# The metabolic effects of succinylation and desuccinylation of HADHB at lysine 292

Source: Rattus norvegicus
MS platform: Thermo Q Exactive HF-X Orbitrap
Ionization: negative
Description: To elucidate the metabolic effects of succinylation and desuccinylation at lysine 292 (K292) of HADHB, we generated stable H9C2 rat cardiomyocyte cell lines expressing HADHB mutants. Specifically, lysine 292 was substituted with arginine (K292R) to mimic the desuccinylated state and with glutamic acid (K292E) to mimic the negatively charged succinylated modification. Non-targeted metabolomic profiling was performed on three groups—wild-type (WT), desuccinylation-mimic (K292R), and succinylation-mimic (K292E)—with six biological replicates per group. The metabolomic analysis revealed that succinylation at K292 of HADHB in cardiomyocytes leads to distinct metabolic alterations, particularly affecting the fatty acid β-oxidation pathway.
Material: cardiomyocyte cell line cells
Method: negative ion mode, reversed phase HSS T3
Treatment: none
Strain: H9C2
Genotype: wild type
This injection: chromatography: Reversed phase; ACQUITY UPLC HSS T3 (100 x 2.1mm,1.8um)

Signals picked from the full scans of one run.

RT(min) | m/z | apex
6.27 | 777.5742 | 1.4e6
6.27 | 224.1652 | 1.1e6
6.27 | 743.5498 | 9.2e5
6.27 | 253.0746 | 7.5e5
6.27 | 727.5428 | 7.0e5
6.27 | 85.0283 | 6.0e5
6.27 | 115.0582 | 5.9e5
6.27 | 267.1230 | 5.4e5
6.29 | 247.1700 | 4.9e6
6.29 | 434.2133 | 2.2e6
6.29 | 299.1856 | 1.3e6
6.29 | 279.1592 | 1.1e6
6.29 | 297.1020 | 9.4e5
6.29 | 203.1434 | 9.4e5
6.29 | 878.6033 | 8.5e5
6.29 | 740.5227 | 8.3e5
6.29 | 823.6214 | 7.8e5
6.30 | 309.1705 | 5.0e6
6.30 | 223.1330 | 3.4e6
6.30 | 394.3046 | 1.8e6
6.30 | 209.1182 | 1.4e6
6.30 | 333.1192 | 9.5e5
6.30 | 886.5550 | 9.4e5
6.30 | 300.1995 | 7.5e5
6.30 | 733.5523 | 7.2e5
6.30 | 112.9982 | 5.8e5
6.30 | 197.1539 | 5.6e5
6.31 | 87.0440 | 6.6e6
6.31 | 373.0437 | 2.2e6
6.31 | 269.1395 | 1.1e6
6.31 | 283.2493 | 1.0e6
6.31 | 574.3118 | 9.3e5
6.31 | 250.1440 | 9.1e5
6.31 | 608.3077 | 9.1e5
6.31 | 146.0363 | 7.4e5
6.31 | 159.9383 | 7.3e5
6.32 | 343.2128 | 2.0e6
6.32 | 436.2512 | 6.4e5
6.34 | 597.3055 | 6.9e6
6.34 | 149.0596 | 5.5e6
6.34 | 243.1957 | 2.4e6
6.34 | 247.0971 | 2.3e6
6.34 | 847.6177 | 1.5e6
6.34 | 225.0072 | 8.6e5
6.35 | 538.3169 | 5.3e6
6.35 | 139.0391 | 4.2e6
6.35 | 817.5767 | 3.5e6
6.35 | 465.1683 | 3.0e6
6.35 | 804.5724 | 2.6e6
6.35 | 429.1916 | 2.2e6
6.35 | 205.0476 | 2.1e6
6.35 | 465.3160 | 2.0e6
6.35 | 208.1331 | 1.8e6
6.35 | 219.1022 | 1.5e6
6.35 | 301.0161 | 1.2e6
6.35 | 794.5601 | 9.5e5
6.35 | 477.2813 | 8.0e5
6.36 | 720.4951 | 3.0e6
6.36 | 217.0864 | 1.6e6
6.36 | 111.0803 | 1.4e6
6.36 | 241.0248 | 8.6e5
6.37 | 437.3409 | 4.0e6
6.37 | 502.2670 | 3.8e6
6.37 | 481.3126 | 3.2e6
6.37 | 845.6084 | 2.7e6
6.37 | 201.1485 | 2.4e6
6.37 | 448.2451 | 2.3e6
6.37 | 375.0231 | 2.2e6
6.37 | 857.5189 | 1.8e6
6.37 | 357.0129 | 1.4e6
6.37 | 805.5896 | 1.3e6
6.37 | 504.2694 | 1.2e6
6.37 | 171.0655 | 1.0e6
6.37 | 258.1510 | 9.5e5
6.37 | 453.0103 | 9.5e5
6.37 | 115.0026 | 7.5e5
6.39 | 227.1638 | 6.2e6
6.39 | 762.5871 | 5.8e6
6.39 | 242.1440 | 5.5e6
6.39 | 220.1627 | 5.0e6
6.39 | 271.1908 | 3.5e6
6.39 | 476.2788 | 3.1e6
6.39 | 582.3750 | 3.0e6
6.39 | 846.6253 | 2.9e6
6.39 | 301.0225 | 2.9e6
6.39 | 179.1070 | 2.3e6
6.39 | 866.5943 | 2.1e6
6.39 | 376.0246 | 9.8e5
6.39 | 263.1647 | 9.7e5
6.39 | 826.5983 | 8.8e5
6.40 | 449.1736 | 6.8e6
6.40 | 436.3373 | 6.8e6
6.40 | 574.3492 | 4.5e6
6.40 | 776.5605 | 3.3e6
6.40 | 700.5313 | 2.9e6
6.40 | 598.3097 | 2.2e6
6.40 | 227.2007 | 1.9e6
6.40 | 540.2934 | 1.6e6
6.40 | 101.0597 | 1.5e6
6.40 | 736.5259 | 1.5e6
6.40 | 624.4212 | 1.4e6
6.40 | 721.5028 | 1.4e6
6.40 | 333.2062 | 1.3e6
6.40 | 832.6008 | 1.1e6
6.40 | 159.6105 | 1.1e6
6.40 | 310.2822 | 1.0e6
6.40 | 215.1283 | 9.0e5
6.40 | 435.0007 | 8.5e5
6.41 | 233.1171 | 4.0e6
6.41 | 766.5414 | 3.0e6
6.41 | 868.6112 | 2.4e6
6.41 | 159.1349 | 2.2e6
6.41 | 217.1434 | 2.1e6
6.41 | 193.1230 | 1.9e6
6.41 | 726.5435 | 1.8e6
6.41 | 788.5352 | 1.5e6
6.41 | 337.1651 | 1.4e6
6.41 | 205.1230 | 1.3e6
6.41 | 438.3458 | 9.2e5
6.41 | 181.1225 | 8.7e5
6.41 | 379.3160 | 7.9e5
6.42 | 359.0482 | 6.5e6
6.42 | 464.3129 | 6.2e6
6.42 | 576.3333 | 5.4e6
6.42 | 774.5443 | 4.4e6
6.42 | 215.1643 | 3.2e6
6.42 | 716.5247 | 2.3e6
6.42 | 737.5357 | 2.0e6
6.42 | 885.5502 | 1.9e6
6.42 | 752.5547 | 1.9e6
6.42 | 356.2632 | 1.6e6
6.42 | 767.5350 | 1.5e6
6.42 | 353.2328 | 1.5e6
6.42 | 830.5927 | 1.3e6
6.42 | 301.2174 | 1.2e6
6.42 | 235.0970 | 1.0e6
6.42 | 102.0186 | 9.7e5
6.42 | 365.2665 | 9.6e5
6.42 | 583.3790 | 8.3e5
6.42 | 688.4875 | 7.5e5
6.42 | 124.5645 | 7.2e5
6.44 | 112.0506 | 5.1e6
6.44 | 309.2783 | 4.5e6
6.44 | 311.1849 | 4.1e6
6.44 | 883.5303 | 3.2e6
6.44 | 744.5528 | 1.9e6
6.44 | 261.1124 | 1.7e6
6.44 | 435.2505 | 1.6e6
6.44 | 847.6177 | 1.5e6
6.44 | 283.1546 | 1.1e6
6.44 | 130.0496 | 9.9e5
6.44 | 407.2559 | 7.5e5
6.45 | 313.2368 | 5.8e6
6.45 | 285.2067 | 5.2e6
6.45 | 178.1233 | 3.5e6
6.45 | 483.3193 | 3.3e6
6.45 | 466.3287 | 3.3e6
6.45 | 742.5393 | 2.7e6
6.45 | 447.0626 | 1.6e6
6.45 | 636.1502 | 1.3e6
6.45 | 255.1598 | 1.2e6
6.45 | 638.1443 | 1.2e6
6.45 | 867.5946 | 1.2e6
6.45 | 146.0448 | 1.1e6
6.45 | 409.2716 | 1.0e6
6.45 | 695.3455 | 9.8e5
6.45 | 211.1209 | 9.0e5
6.45 | 623.3171 | 7.5e5
6.46 | 242.0813 | 2.9e6
6.46 | 564.3301 | 1.5e6
6.46 | 290.1751 | 1.5e6
6.46 | 777.5739 | 1.4e6
6.46 | 380.2801 | 1.1e6
6.46 | 805.5773 | 9.1e5
6.46 | 733.5523 | 7.2e5
6.47 | 255.1973 | 4.9e6
6.47 | 149.0086 | 1.6e6
6.47 | 146.0363 | 1.6e6
6.47 | 161.0595 | 1.5e6
6.47 | 193.1590 | 1.2e6
6.47 | 492.2354 | 7.8e5
6.49 | 474.2603 | 6.5e6
6.49 | 502.2960 | 3.6e6
6.49 | 311.2228 | 3.2e6
6.49 | 389.0747 | 3.0e6
6.49 | 784.4402 | 1.8e6
6.49 | 775.5411 | 1.3e6
6.49 | 281.1244 | 9.4e5
6.49 | 585.3048 | 9.2e5
6.49 | 98.0237 | 9.1e5
6.49 | 327.2168 | 8.7e5
6.49 | 241.0364 | 8.0e5
6.49 | 96.9650 | 7.5e5
6.49 | 158.0811 | 6.3e5
6.49 | 88.0029 | 6.0e5
6.49 | 144.0653 | 5.7e5
6.50 | 408.2509 | 5.4e6
6.50 | 253.2168 | 4.3e6
6.50 | 530.2825 | 4.1e6
6.50 | 353.1807 | 1.9e6
